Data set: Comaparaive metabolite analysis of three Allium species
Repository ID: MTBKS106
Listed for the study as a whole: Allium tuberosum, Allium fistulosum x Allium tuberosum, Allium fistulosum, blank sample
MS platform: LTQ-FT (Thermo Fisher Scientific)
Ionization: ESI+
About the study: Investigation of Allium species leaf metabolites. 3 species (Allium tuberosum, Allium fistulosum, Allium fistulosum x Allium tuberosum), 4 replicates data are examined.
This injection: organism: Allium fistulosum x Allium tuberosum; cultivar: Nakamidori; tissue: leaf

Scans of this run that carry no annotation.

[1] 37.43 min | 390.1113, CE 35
374.9306:43 372.4024:73 371.3771:48 366.3128:6 364.1222:11 361.9113:7 355.1126:10 354.1756:8 351.7196:8 349.0706:15 347.1422:15 346.3182:16 345.3161:7 344.1891:11 343.1682:10 341.4166:8 329.9363:7 326.9701:9 321.9783:31 318.2330:10 307.9303:100 299.1208:6 284.0297:6 266.7668:7 220.0127:9 166.1324:9 165.0913:7 164.2137:14

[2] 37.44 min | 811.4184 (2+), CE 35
1222.6343:4 1221.5889:8 1165.5466:10 1164.5165:18 1066.5153:4 1065.4749:8 994.5293:3 801.6860:5 794.0578:5 793.1849:7 789.0054:4 788.1213:22 737.4805:20 736.5563:100 728.0651:5 722.5797:12 680.5096:30 679.7999:27 666.0987:15

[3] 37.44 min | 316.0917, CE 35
307.1827:18 300.3165:4 298.3380:100 297.2818:21 295.0001:8 294.2184:3 293.0775:17 288.2193:5 283.2509:6 280.2769:32 279.1534:3 274.9775:17 272.9505:36 270.1718:8 262.2687:13 261.1500:21 255.2975:4 250.1267:9 151.1699:4 139.1638:6 106.0310:8

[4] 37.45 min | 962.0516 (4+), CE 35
1395.3213:3 1318.9310:4 1308.2645:8 1268.6851:4 1209.2163:11 1186.2107:4 1162.6350:11 1125.8210:4 1124.8589:63 1119.3496:4 1118.5437:11 1097.2715:4 1096.1248:12 1091.8730:100 1085.9506:8 1037.4116:17 1003.7225:29 917.0203:37 880.6881:3 879.3528:41 846.3273:20 836.1069:6 834.3830:4 817.2258:13 745.9514:4 572.1014:11 473.0454:12 359.9155:5

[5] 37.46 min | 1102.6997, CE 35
1084.6022:38 1083.7402:13 1044.4240:25 1043.5444:8 988.6045:3 971.5532:9 970.2244:3 893.4209:11 892.3826:17 835.3136:4 745.4302:4 666.2727:100 665.2446:79 648.3774:27 647.3229:26 607.2911:8 598.4016:4 536.3043:4 514.3458:5 504.1667:5 487.2471:4 486.2703:21 485.2344:16 391.2315:5 372.0889:4 357.2371:4 340.1985:4 339.1055:6

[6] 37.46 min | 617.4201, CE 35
599.3615:26 581.3049:7 525.3071:100 431.3522:3 377.1846:3 364.2568:5 299.2076:3 233.1572:3 225.1949:5 221.2371:11 203.2580:3

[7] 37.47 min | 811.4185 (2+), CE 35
1222.4658:5 1221.5474:8 1166.5568:4 1165.5299:12 1164.5269:17 1066.4631:4 1065.4646:7 994.4747:4 801.7120:6 794.0888:5 793.3151:6 788.5939:14 787.8468:10 737.5407:20 736.5719:100 727.9390:5 722.5867:13 681.0289:10 680.0434:51 666.0821:14

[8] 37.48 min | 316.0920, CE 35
307.0865:12 303.3687:4 301.1309:5 298.3460:100 297.2650:27 296.0125:5 294.3175:7 293.2777:4 288.2217:7 280.2669:32 279.0858:12 274.8018:11 273.8839:7 272.9927:10 270.9038:4 269.8152:7 264.9860:4 260.9439:37 254.7858:5 250.0150:4 245.0605:5 242.3063:19 218.1922:5 179.0768:4 155.0412:3 120.8904:4

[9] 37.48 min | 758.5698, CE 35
742.6133:20 740.9306:13 740.0125:83 717.3316:11 713.0399:8 708.9608:9 708.1275:10 666.4702:9 647.3831:13 646.0666:13 629.0366:10 575.3465:11 550.2979:9 538.6516:7 533.8252:14 517.9852:100 517.0002:48 516.0187:47 502.5421:25 478.3417:13 443.9714:34 442.9987:42 441.9509:29 429.1704:44 428.0864:21 426.9843:22 412.1172:9 365.3555:11

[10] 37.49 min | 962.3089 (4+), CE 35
1395.2773:5 1308.4816:6 1210.2786:5 1209.1392:10 1186.1029:9 1162.3127:9 1125.9807:6 1124.8269:75 1119.0850:11 1118.2748:9 1096.2814:14 1092.9109:5 1091.8115:100 1085.8556:12 1038.0287:11 1037.3060:20 1004.0853:21 1003.3818:10 917.0389:34 879.3907:48 846.4603:14 836.2896:9 834.5241:7 817.3074:14 745.7897:5 572.0803:17 473.0370:17 360.0773:9

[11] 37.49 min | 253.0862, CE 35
244.8292:8 243.8186:7 238.0404:14 235.1567:10 232.0704:3 225.0285:8 217.1979:4 212.0861:6 206.9336:4 193.1399:4 167.0874:7 152.1328:7 151.0065:100 141.1683:48 129.1633:7

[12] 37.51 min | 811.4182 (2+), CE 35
1222.5312:5 1221.5378:7 1166.6089:4 1165.5303:11 1164.5939:13 1065.4755:8 994.4501:4 801.7437:7 793.5726:5 792.9023:3 788.9136:4 788.1307:15 737.5053:24 736.5979:100 727.6033:4 722.6320:15 680.9481:10 680.1074:49 666.9128:4 665.9985:12

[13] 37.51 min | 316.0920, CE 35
299.8040:5 298.2271:100 297.1543:22 295.0496:7 288.2103:14 287.2194:5 280.3189:24 278.9120:14 275.0579:13 273.1230:29 272.1365:6 270.3188:5 261.1506:22 259.3273:11 258.2601:4 253.0896:6 251.2636:10 250.2016:16 242.2410:11 239.1731:17 218.2613:4 210.0227:4 198.2460:4 186.1629:4 134.1615:11 133.1320:3 121.0790:3 95.0977:4

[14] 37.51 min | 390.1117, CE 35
386.8571:10 381.1899:6 375.0147:12 372.2482:43 371.2744:34 366.8835:9 362.9105:6 361.9296:14 358.8616:19 355.3608:6 354.2495:6 353.3828:9 351.3106:8 349.0663:9 344.0943:28 341.1863:19 338.4102:7 335.9338:13 335.1452:7 327.0858:6 323.2084:9 321.8675:22 319.1930:8 316.9218:7 309.2101:7 307.9569:100 303.2084:9 164.0779:8

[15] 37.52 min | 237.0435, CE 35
166.0691:21 87.1004:60 86.0819:100

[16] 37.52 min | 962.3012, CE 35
943.2512:4 917.0088:68 903.0375:4 880.6783:6 879.4363:100 847.7244:7 846.3027:33 836.1567:18 834.4553:17 818.2940:5 817.2672:20 783.5882:8 735.1198:11 572.0764:35 474.0722:4 473.1218:27 360.0648:20

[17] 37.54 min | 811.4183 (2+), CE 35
1222.6448:4 1221.6381:6 1165.5823:9 1164.5212:15 1066.5393:4 1065.4736:6 994.4627:3 802.1461:3 793.5288:8 788.9936:6 788.1207:16 737.5222:14 736.5912:100 727.6926:4 722.6833:12 681.0839:7 680.1245:42 666.0735:11

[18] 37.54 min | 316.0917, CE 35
313.1638:5 308.8928:6 307.9919:7 307.2961:20 299.6940:12 297.7712:80 294.1086:12 292.7010:28 288.0110:13 284.1382:6 280.2686:67 279.0905:8 274.9181:24 274.2133:6 273.2651:47 270.2732:13 268.2354:9 261.0002:100 251.3059:11 250.1685:26 248.2155:7 238.8847:10 216.0772:5 211.2171:6 196.2523:7 168.1470:5 151.0353:11 125.0961:7

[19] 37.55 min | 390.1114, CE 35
381.2625:23 375.7347:9 372.2660:65 371.2190:39 367.9672:6 359.1255:10 354.2222:19 352.6639:6 349.0344:26 348.0851:6 347.2858:9 345.7844:6 344.0668:55 333.9541:11 326.7496:8 321.9595:18 316.2767:7 309.3828:6 308.0263:100 303.8995:7 303.1308:14 302.1876:6 275.3182:8 248.2988:13 242.9877:13 236.2846:11 164.8872:6 164.1909:13

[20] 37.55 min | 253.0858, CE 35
245.0699:5 239.1843:8 238.0596:15 237.1453:4 235.2396:8 225.0985:24 221.2161:14 211.9179:8 210.8898:5 197.0155:14 183.2086:5 169.2085:7 152.1600:9 151.0353:100 141.0486:50 129.0970:13 113.0462:4

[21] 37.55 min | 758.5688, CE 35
751.3856:11 745.6998:8 744.6685:13 743.0162:4 740.1169:68 737.4614:5 712.2047:8 686.0431:5 645.8813:8 583.9052:6 545.2946:5 518.0080:100 517.0533:23 516.0872:36 502.2944:26 500.8817:4 496.3631:7 464.3309:6 462.5450:4 461.1155:5 444.0315:52 442.9738:36 441.9436:49 429.1769:25 427.9604:13 426.8417:21 397.2053:4 322.9540:4

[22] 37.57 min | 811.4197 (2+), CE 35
1222.6453:4 1221.6058:8 1166.5120:4 1165.5172:10 1164.5133:19 1066.5266:4 1065.5530:10 994.4907:4 801.6827:7 794.1254:4 793.1577:9 788.9691:4 788.0897:18 738.0452:3 737.3835:17 736.5666:100 728.0769:4 723.4702:3 722.6299:14 681.0089:11 680.0682:54 666.0488:15

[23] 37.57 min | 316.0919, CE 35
308.1689:9 304.1462:12 302.1623:11 301.0194:17 299.9556:5 297.7137:60 294.2562:31 293.3010:32 289.0055:5 288.3581:14 279.3150:20 275.7914:6 275.1363:31 273.1729:100 262.8403:8 260.9814:89 259.2523:14 254.1545:7 246.0009:7 230.1476:5 227.1739:9 222.2822:12 189.2266:17 161.0986:5 147.1302:11 135.1568:9 115.8631:8 113.9902:10

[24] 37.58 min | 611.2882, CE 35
593.2458:6 592.2574:4 579.3477:9 578.2714:35 450.2593:20 449.2128:100 448.2229:41 437.1749:13 436.2277:6 399.2460:16 398.3089:99 397.3009:42 369.2434:10 368.2424:7 367.2332:3 366.2300:11 365.2604:4 237.2596:4 236.1910:6 196.1807:6 195.0516:13

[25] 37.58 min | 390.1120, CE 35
384.9579:5 382.1820:8 381.1581:14 372.9618:12 372.2212:49 371.3919:23 368.9852:12 366.9411:6 363.1112:9 360.1089:11 358.9231:16 354.3777:16 352.1700:7 344.1368:71 341.2376:13 334.9882:9 330.2496:5 319.9735:5 307.9473:100 298.1365:5 291.2118:8 290.0466:6 287.0865:6 283.0002:6 278.7713:13 251.1628:6 165.1398:13 163.9924:8

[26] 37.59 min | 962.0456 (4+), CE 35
1374.9904:5 1308.3646:9 1268.9800:7 1209.2869:24 1186.3696:4 1175.2440:4 1162.7461:14 1124.9666:71 1124.3416:4 1119.3247:6 1118.5525:17 1097.2341:6 1096.1440:9 1093.3037:4 1091.9213:100 1085.8213:11 1037.4700:16 1003.8477:29 917.0554:39 879.3884:64 846.6360:15 845.9944:7 836.3362:10 834.3295:4 817.2852:13 572.1243:15 473.0730:15 360.1535:7

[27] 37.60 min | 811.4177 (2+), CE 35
1222.5488:4 1221.5430:6 1165.6113:10 1164.5608:15 1066.5132:4 1065.3877:7 994.4576:4 802.0023:4 793.5370:7 789.0495:4 788.1481:16 737.5056:21 736.5959:100 727.7163:5 722.5727:11 681.0063:9 680.0720:43 666.0266:12 308.2024:3

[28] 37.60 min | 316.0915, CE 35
309.2149:7 298.3536:100 297.1909:17 295.1755:9 287.0082:4 284.8252:9 283.1960:11 280.2651:55 274.7883:19 273.2139:13 269.8908:5 263.1015:4 261.0540:44 255.0923:6 250.2469:14 244.9593:4 242.2701:31 237.2276:9 236.0379:4 227.1262:6 219.0962:4 218.1414:12 213.1058:4 212.2196:12 200.2261:5 177.1956:6 156.0648:4 135.0331:4

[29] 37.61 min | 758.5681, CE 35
748.9227:7 740.0647:62 737.6755:4 712.0678:5 710.3425:8 661.4865:4 646.2838:5 608.4799:5 598.7335:5 518.0063:100 517.3423:24 516.4585:24 515.8175:22 502.1640:10 496.2845:14 483.8540:6 473.0847:4 467.6771:5 443.9351:40 442.8341:24 441.8686:24 429.2192:25 428.3272:5 426.9002:11 411.1916:4 370.1810:4 340.7354:4 277.2793:4

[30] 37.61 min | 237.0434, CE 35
167.0428:3 166.0914:20 87.1023:59 86.1070:100
